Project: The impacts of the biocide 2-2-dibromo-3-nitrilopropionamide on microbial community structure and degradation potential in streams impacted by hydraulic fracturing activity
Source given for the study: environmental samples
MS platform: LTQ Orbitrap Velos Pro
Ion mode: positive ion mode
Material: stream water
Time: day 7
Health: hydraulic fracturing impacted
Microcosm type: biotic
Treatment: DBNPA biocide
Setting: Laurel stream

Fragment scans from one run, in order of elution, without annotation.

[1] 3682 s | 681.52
209.1654 [4] / 336.2289 [7] / 337.2323 [7] / 435.3342 [12] / 436.3376 [23] / 437.3209 [3] / 453.3644 [6] / 454.3473 [4] / 553.4526 [4] / 563.4005 [5] / 644.4955 [6] / 662.5059 [100] / 663.5090 [27] / 681.5192 [26]

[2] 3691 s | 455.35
209.1651 [19] / 210.1490 [5] / 210.1684 [19] / 211.1523 [5] / 226.1915 [7] / 227.1950 [7] / 336.2285 [7] / 337.2318 [20] / 418.3262 [6] / 436.3364 [100] / 437.3394 [17] / 455.3500 [8]

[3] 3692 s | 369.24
210.1490 [9] / 227.1756 [3] / 228.1596 [5] / 242.1752 [6] / 337.2123 [100] / 350.0662 [11] / 351.0695 [63]

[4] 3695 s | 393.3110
231.2107 [3] / 266.2479 [8] / 357.2903 [8] / 375.3005 [100] / 376.3038 [25] / 393.3109 [6]

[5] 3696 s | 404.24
162.0936 [5] / 219.1040 [4] / 254.9495 [5] / 260.1381 [4] / 266.2379 [6] / 338.2152 [6] / 339.2173 [6] / 340.2209 [21] / 359.0593 [23] / 370.2417 [18] / 371.2444 [28] / 372.2471 [100] / 383.2714 [4] / 386.0988 [4]

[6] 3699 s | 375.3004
179.1432 [3] / 231.2108 [24] / 248.2375 [5] / 249.2214 [46] / 266.2478 [100] / 291.2067 [4] / 305.2223 [7] / 357.2901 [38] / 375.3007 [9]

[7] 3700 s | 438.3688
202.0500 [3] / 393.3109 [9] / 394.1398 [6] / 394.3148 [100] / 412.0948 [18] / 422.1132 [13]

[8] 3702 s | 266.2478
95.0854 [9] / 109.1012 [9] / 121.1012 [13] / 133.1012 [8] / 135.1170 [9] / 147.1169 [16] / 149.1326 [19] / 161.1325 [16] / 167.1430 [9] / 175.1482 [9] / 179.1431 [30] / 231.2108 [53] / 248.2371 [14] / 249.2213 [100]

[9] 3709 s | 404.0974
339.2185 [16] / 340.2209 [5] / 359.0595 [9] / 369.2384 [6] / 370.2424 [16] / 371.2447 [100] / 372.2469 [49] / 385.2600 [4] / 388.1161 [4]

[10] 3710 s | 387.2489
227.1756 [3] / 337.2122 [32] / 355.2229 [30] / 369.2383 [100]

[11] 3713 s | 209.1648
83.0855 [4] / 96.0807 [5] / 100.1121 [91] / 110.0600 [10] / 127.0866 [61] / 139.0866 [100] / 192.1384 [6] / 209.1645 [3]

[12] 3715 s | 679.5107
209.1663 [7] / 326.2824 [8] / 336.2303 [13] / 435.3360 [25] / 436.3199 [8] / 452.3625 [16] / 453.3460 [6] / 552.4518 [4] / 562.3995 [10] / 569.4785 [5] / 643.4951 [10] / 661.5055 [100] / 662.5089 [36] / 679.5153 [46]

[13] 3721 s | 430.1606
368.0761 [13] / 385.1031 [100] / 385.2076 [5] / 385.2435 [18] / 402.0616 [5] / 412.0610 [4] / 413.0763 [5]

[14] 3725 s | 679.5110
209.1666 [8] / 326.2828 [9] / 336.2307 [15] / 435.3365 [32] / 436.3208 [9] / 436.3389 [7] / 452.3632 [18] / 453.3464 [7] / 562.4002 [11] / 643.4961 [10] / 661.5064 [100] / 662.5097 [49] / 663.5137 [6] / 679.5162 [54]

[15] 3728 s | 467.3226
209.1652 [6] / 210.1483 [5] / 241.1551 [3] / 336.2286 [9] / 337.2125 [26] / 354.2391 [24] / 411.0998 [6] / 422.3572 [4] / 435.2857 [4] / 439.0532 [3] / 449.3124 [100] / 449.3487 [42] / 450.0255 [15] / 450.2945 [4]

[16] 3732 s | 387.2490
337.2123 [5] / 338.2158 [19] / 355.2227 [8] / 356.2263 [26] / 369.2384 [21] / 370.2420 [100]

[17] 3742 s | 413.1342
249.1116 [9] / 306.0760 [3] / 368.0765 [14] / 369.0800 [100] / 396.0697 [19] / 396.1272 [10]

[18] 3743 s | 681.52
209.1652 [5] / 326.2807 [3] / 336.2286 [6] / 337.2320 [7] / 435.3337 [13] / 436.3372 [24] / 453.3640 [6] / 454.3469 [4] / 553.4519 [3] / 563.3999 [5] / 644.4949 [6] / 662.5051 [100] / 663.5083 [29] / 681.5184 [16]

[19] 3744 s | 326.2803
100.1119 [8] / 182.1538 [10] / 182.1903 [5] / 199.2170 [7] / 209.1649 [98] / 210.1490 [100] / 227.1755 [48] / 294.2064 [64] / 308.2697 [92] / 309.2758 [4]

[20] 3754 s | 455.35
209.1650 [19] / 210.1490 [5] / 210.1683 [18] / 211.1523 [5] / 226.1915 [6] / 227.1949 [6] / 336.2283 [7] / 337.2317 [19] / 418.3260 [6] / 436.3363 [100] / 437.3393 [16] / 455.3498 [6]

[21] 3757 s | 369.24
210.1490 [10] / 227.1755 [4] / 228.1595 [5] / 242.1751 [6] / 337.2122 [100] / 350.0661 [14] / 351.0693 [86]

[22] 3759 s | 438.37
211.1531 [4] / 226.1912 [5] / 227.1944 [5] / 228.1976 [4] / 337.2318 [10] / 338.2347 [21] / 339.2378 [14] / 393.3111 [100] / 411.0984 [7] / 412.0815 [30] / 419.3275 [5] / 420.3312 [6]

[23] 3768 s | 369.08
210.1491 [5] / 337.2126 [57] / 350.0663 [100] / 351.0696 [78]

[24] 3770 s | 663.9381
327.2844 [11] / 328.2862 [8] / 337.2311 [14] / 436.3369 [9] / 437.3199 [19] / 438.3238 [19] / 452.3616 [10] / 453.3628 [39] / 454.3655 [39] / 563.3953 [13] / 564.4026 [50] / 582.2982 [12] / 645.4963 [100] / 646.4995 [10]

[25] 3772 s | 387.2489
227.1755 [3] / 337.2121 [35] / 355.2228 [31] / 369.2381 [100]

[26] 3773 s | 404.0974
338.2155 [3] / 339.2185 [15] / 340.2204 [8] / 359.0596 [10] / 369.2381 [6] / 370.2419 [16] / 371.2446 [100] / 372.2469 [47] / 373.0913 [7] / 385.2607 [6] / 388.1154 [17] / 389.1184 [3]

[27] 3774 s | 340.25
209.1649 [4] / 210.1489 [28] / 227.1755 [21] / 228.1594 [5] / 267.7226 [4] / 276.7277 [100] / 277.2294 [14] / 322.0346 [6] / 331.2540 [65] / 331.7555 [9]

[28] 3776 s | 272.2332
70.9323 [7] / 70.9375 [5] / 79.8921 [7] / 86.9984 [5] / 98.0462 [6] / 114.0336 [7] / 148.1582 [7] / 211.8103 [7] / 229.0954 [13] / 253.9996 [7] / 254.1541 [45] / 255.1705 [100]

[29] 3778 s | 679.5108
209.1663 [6] / 326.2824 [8] / 336.2303 [13] / 435.3360 [24] / 436.3198 [8] / 452.3626 [16] / 453.3460 [6] / 552.4516 [4] / 562.3995 [10] / 569.4784 [4] / 643.4950 [10] / 661.5055 [100] / 662.5089 [35] / 679.5154 [36]

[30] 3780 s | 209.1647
83.0855 [5] / 96.0807 [5] / 100.1121 [94] / 110.0601 [10] / 127.0867 [63] / 139.0867 [100] / 192.1384 [5]

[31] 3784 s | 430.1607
311.2946 [12] / 368.0764 [16] / 385.1031 [100] / 385.2423 [12] / 412.0462 [5] / 413.0758 [4]

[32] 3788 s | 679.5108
209.1664 [7] / 326.2824 [7] / 336.2304 [13] / 435.3361 [25] / 436.3201 [6] / 452.3627 [13] / 453.3462 [6] / 552.4518 [4] / 562.3995 [8] / 569.4787 [4] / 643.4952 [8] / 661.5056 [100] / 662.5089 [46] / 679.5156 [7]

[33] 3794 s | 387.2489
337.2121 [4] / 338.2158 [20] / 355.2227 [7] / 356.2262 [27] / 369.2386 [21] / 370.2419 [100]

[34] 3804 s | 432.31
267.1226 [17] / 281.1012 [4] / 369.1689 [6] / 386.0875 [8] / 387.0905 [55] / 387.1797 [100] / 414.0793 [6] / 418.0869 [8]

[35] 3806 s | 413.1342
368.0767 [15] / 369.0801 [100] / 396.0697 [22] / 396.1278 [9]

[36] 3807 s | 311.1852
237.1123 [34] / 255.1228 [51] / 293.1749 [100]

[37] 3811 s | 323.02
251.0340 [8] / 295.0239 [14] / 304.0242 [100] / 305.0277 [36] / 323.0189 [8]

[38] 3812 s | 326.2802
100.1122 [6] / 118.0130 [3] / 148.1904 [3] / 171.8386 [3] / 182.1536 [7] / 199.2172 [6] / 209.1649 [100] / 210.1489 [100] / 227.1755 [45] / 287.7831 [3] / 294.2064 [46] / 308.2697 [98] / 309.2537 [5] / 309.2733 [9]

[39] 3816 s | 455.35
209.1653 [19] / 210.1492 [5] / 210.1685 [18] / 211.1525 [4] / 226.1917 [6] / 227.1952 [6] / 336.2287 [7] / 337.2321 [18] / 418.3264 [6] / 436.3368 [100] / 437.3398 [18]

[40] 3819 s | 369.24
210.1490 [10] / 227.1756 [4] / 228.1596 [5] / 242.1752 [6] / 337.2123 [100] / 350.0662 [19] / 351.0694 [96]

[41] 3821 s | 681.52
209.1654 [5] / 336.2289 [7] / 337.2321 [7] / 435.3341 [11] / 436.3374 [22] / 452.3606 [4] / 453.3643 [7] / 454.3471 [4] / 553.4528 [4] / 563.4003 [6] / 644.4954 [7] / 662.5057 [100] / 663.5089 [27] / 681.5189 [47]

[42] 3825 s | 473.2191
373.2850 [88] / 374.2885 [4] / 391.2957 [49] / 392.2990 [3] / 454.2148 [7] / 455.2092 [100]

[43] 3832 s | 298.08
93.0573 [4] / 108.0444 [9] / 289.0788 [100]

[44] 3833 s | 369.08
337.2124 [32] / 350.0663 [100] / 351.0695 [93]

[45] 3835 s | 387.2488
337.2125 [31] / 355.2232 [31] / 369.0805 [3] / 369.2386 [100]

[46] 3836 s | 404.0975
292.1923 [4] / 324.2163 [6] / 338.2160 [4] / 339.2183 [10] / 340.2212 [6] / 359.0594 [15] / 369.2392 [6] / 370.2421 [15] / 371.2447 [100] / 372.1166 [5] / 372.2470 [56] / 385.2631 [4] / 388.1145 [6]

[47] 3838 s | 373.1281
312.0992 [6] / 325.0705 [4] / 337.2120 [17] / 343.0812 [46] / 355.2228 [71] / 358.1046 [100]

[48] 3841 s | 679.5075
209.1653 [6] / 326.2808 [8] / 336.2287 [12] / 435.3339 [23] / 436.3178 [7] / 452.3604 [15] / 453.3439 [5] / 552.4492 [4] / 562.3970 [9] / 569.4757 [4] / 643.4919 [9] / 661.5023 [100] / 662.5057 [34] / 679.5123 [22]

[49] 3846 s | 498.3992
159.0824 [7] / 173.1655 [7] / 216.1240 [10] / 247.0993 [6] / 315.3278 [7] / 391.7435 [100] / 392.2456 [29] / 392.7456 [7] / 409.9750 [7] / 427.1029 [7] / 454.3441 [17] / 455.0264 [10] / 470.4933 [7] / 481.1284 [11]

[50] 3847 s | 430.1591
311.2945 [75] / 367.2844 [3] / 368.0768 [15] / 385.1033 [100] / 385.2430 [10] / 412.0523 [5] / 413.0763 [6]

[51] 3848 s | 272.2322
84.8914 [6] / 154.9579 [6] / 187.8429 [6] / 199.2172 [22] / 216.9807 [14] / 227.0596 [8] / 229.0956 [9] / 244.8202 [6] / 248.1912 [6] / 249.9857 [6] / 254.1863 [7] / 255.0782 [9] / 255.1705 [100] / 255.2319 [48]

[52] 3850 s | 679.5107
209.1663 [7] / 326.2825 [8] / 336.2304 [13] / 435.3361 [26] / 436.3202 [7] / 452.3627 [14] / 453.3461 [6] / 552.4518 [4] / 562.3997 [9] / 569.4786 [4] / 643.4952 [8] / 661.5057 [100] / 662.5090 [46] / 679.5157 [20]

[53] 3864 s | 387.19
227.1756 [3] / 331.1306 [100] / 337.2122 [30] / 355.2230 [23] / 369.2384 [80]

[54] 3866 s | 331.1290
175.0156 [100] / 181.0260 [6] / 202.0500 [4] / 210.1493 [3] / 227.0469 [12] / 231.0781 [30] / 232.0395 [4] / 267.7224 [4] / 275.0681 [93] / 281.7019 [6] / 303.0764 [7] / 322.2490 [12]

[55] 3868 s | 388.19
202.0499 [4] / 332.1335 [3] / 337.2117 [16] / 338.2154 [7] / 355.2227 [28] / 356.2259 [13] / 359.8865 [5] / 369.2384 [100] / 370.2418 [47]

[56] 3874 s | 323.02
251.0339 [15] / 295.0237 [20] / 304.0240 [100] / 305.0275 [25] / 323.0186 [17]

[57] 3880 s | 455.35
209.1652 [19] / 210.1490 [4] / 210.1684 [19] / 211.1523 [4] / 226.1916 [6] / 227.1950 [6] / 336.2285 [7] / 337.2319 [18] / 418.3262 [6] / 436.3365 [100] / 437.3395 [20]

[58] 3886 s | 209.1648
83.0854 [5] / 96.0808 [5] / 100.1120 [96] / 110.0600 [9] / 127.0866 [67] / 139.0866 [100] / 192.1382 [5]

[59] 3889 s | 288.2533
88.0757 [14] / 106.0863 [90] / 227.2007 [100] / 270.2428 [13]

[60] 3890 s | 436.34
209.1650 [26] / 210.1490 [18] / 210.1683 [7] / 211.1523 [4] / 226.1915 [49] / 227.1948 [13] / 228.1594 [4] / 326.2805 [4] / 335.2444 [5] / 336.2282 [100] / 337.2317 [44] / 417.3225 [36] / 418.3258 [22]
